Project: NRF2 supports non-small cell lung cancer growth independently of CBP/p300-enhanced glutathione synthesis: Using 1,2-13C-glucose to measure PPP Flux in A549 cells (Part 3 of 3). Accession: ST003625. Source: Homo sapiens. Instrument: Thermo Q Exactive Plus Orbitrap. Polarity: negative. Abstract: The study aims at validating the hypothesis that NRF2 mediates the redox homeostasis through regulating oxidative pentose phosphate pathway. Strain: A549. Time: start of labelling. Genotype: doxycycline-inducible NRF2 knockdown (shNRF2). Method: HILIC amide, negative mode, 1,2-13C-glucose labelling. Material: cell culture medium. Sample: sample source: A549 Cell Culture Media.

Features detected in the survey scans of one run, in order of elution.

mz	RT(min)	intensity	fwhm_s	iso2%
248.948	2.44	8.2e4	3	-
153.030	2.45	1.1e5	31	-
125.899	2.46	1.2e5	8	-
526.165	2.46	7.2e4	4	-
119.016	2.46	9.7e5	3	-
199.097	2.46	7.1e4	3	-
101.023	2.47	1.2e6	3	-
116.933	2.47	2.2e5	2	-
85.003	2.48	9.8e4	8	-
173.045	2.49	1.1e5	5	-
119.016	2.50	9.7e5	2	-
101.023	2.50	1.3e6	2	-
116.971	2.50	1.2e5	9	-
96.008	2.50	1.2e5	28	-
116.933	2.51	2.3e5	5	-
187.060	2.51	2.2e5	4	-
226.083	2.51	1.1e5	4	-
135.970	2.52	9.3e5	17	-
155.873	2.52	8.5e4	18	-
125.899	2.52	9.7e4	2	-
127.000	2.53	9.4e5	6	-
248.850	2.54	2.3e5	2	-
130.991	2.54	9.4e5	15	-
148.906	2.54	9.2e4	15	-
123.055	2.55	2.8e5	28	-
249.100	2.55	3.5e5	9	-
141.091	2.55	8.3e4	6	-
328.071	2.56	1.4e5	44	-
125.899	2.56	1.1e5	2	-
418.104	2.57	1.3e5	4	-
456.078	2.57	9.2e4	4	-
125.899	2.57	1.1e5	3	-
478.125	2.57	1.0e5	4	-
119.016	2.58	1.2e6	2	-
117.928	2.58	6.1e5	24	-
481.100	2.58	5.0e5	4	-
220.032	2.58	1.2e5	4	-
114.030	2.58	7.4e4	3	-
454.081	2.58	2.9e5	4	-
327.087	2.58	1.2e5	27	-
